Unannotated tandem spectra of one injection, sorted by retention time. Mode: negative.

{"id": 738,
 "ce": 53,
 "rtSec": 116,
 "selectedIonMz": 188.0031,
 "masses": [58.030, 79.958, 80.051, 81.035, 91.975, 107.039, 108.047, 142.089, 188.003],
 "heights": [44, 59, 27, 27, 35, 43, 999, 35, 171]}

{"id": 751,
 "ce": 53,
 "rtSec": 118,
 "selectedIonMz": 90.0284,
 "masses": [55.993, 67.022, 72.017, 88.013, 90.028],
 "heights": [6, 6, 24, 18, 999]}

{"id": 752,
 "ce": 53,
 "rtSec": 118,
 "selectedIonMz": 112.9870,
 "masses": [65.279, 67.143, 68.996, 91.670, 109.415],
 "heights": [69, 62, 999, 65, 71]}

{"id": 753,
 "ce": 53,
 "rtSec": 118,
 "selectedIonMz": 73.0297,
 "masses": [55.019, 73.030],
 "heights": [138, 999]}

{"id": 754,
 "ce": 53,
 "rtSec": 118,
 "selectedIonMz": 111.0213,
 "masses": [79.071, 79.958, 91.975, 111.021],
 "heights": [33, 36, 81, 999]}

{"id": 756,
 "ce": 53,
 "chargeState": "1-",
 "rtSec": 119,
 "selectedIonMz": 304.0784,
 "masses": [61.988, 79.958, 91.079, 277.724],
 "heights": [999, 237, 183, 268]}

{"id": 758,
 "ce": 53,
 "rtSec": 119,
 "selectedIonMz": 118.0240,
 "masses": [73.030, 74.033, 91.976, 100.013, 118.024],
 "heights": [397, 999, 81, 98, 263]}

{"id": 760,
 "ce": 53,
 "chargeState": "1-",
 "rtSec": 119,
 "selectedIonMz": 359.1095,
 "masses": [91.977, 112.122, 155.053, 342.288],
 "heights": [999, 750, 870, 864]}

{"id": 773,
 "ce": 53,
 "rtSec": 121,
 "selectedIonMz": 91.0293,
 "masses": [61.663, 63.956, 81.273, 87.520, 89.047, 91.029],
 "heights": [43, 42, 58, 50, 53, 999]}

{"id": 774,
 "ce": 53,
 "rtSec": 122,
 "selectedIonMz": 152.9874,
 "masses": [70.903, 75.005, 79.958, 80.966, 91.971, 91.977, 96.961, 152.988],
 "heights": [50, 56, 999, 294, 80, 83, 485, 335]}

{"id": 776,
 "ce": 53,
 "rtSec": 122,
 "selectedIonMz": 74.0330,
 "masses": [56.022, 74.033],
 "heights": [206, 999]}

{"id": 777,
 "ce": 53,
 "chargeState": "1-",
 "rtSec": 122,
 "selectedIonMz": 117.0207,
 "masses": [58.049, 73.030, 75.034, 93.588, 98.755],
 "heights": [113, 901, 999, 141, 114]}

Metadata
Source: Rattus norvegicus
Acquired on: Thermo Q Exactive Orbitrap
Treatment: vehicle (saline)
Material: serum
Time: 3 weeks treatment
Health: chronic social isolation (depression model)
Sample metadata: group: Chronic social isolation; chromatography: HILIC; SeQuant ZIC-HILIC (150 x 2.1mm,5um)
Data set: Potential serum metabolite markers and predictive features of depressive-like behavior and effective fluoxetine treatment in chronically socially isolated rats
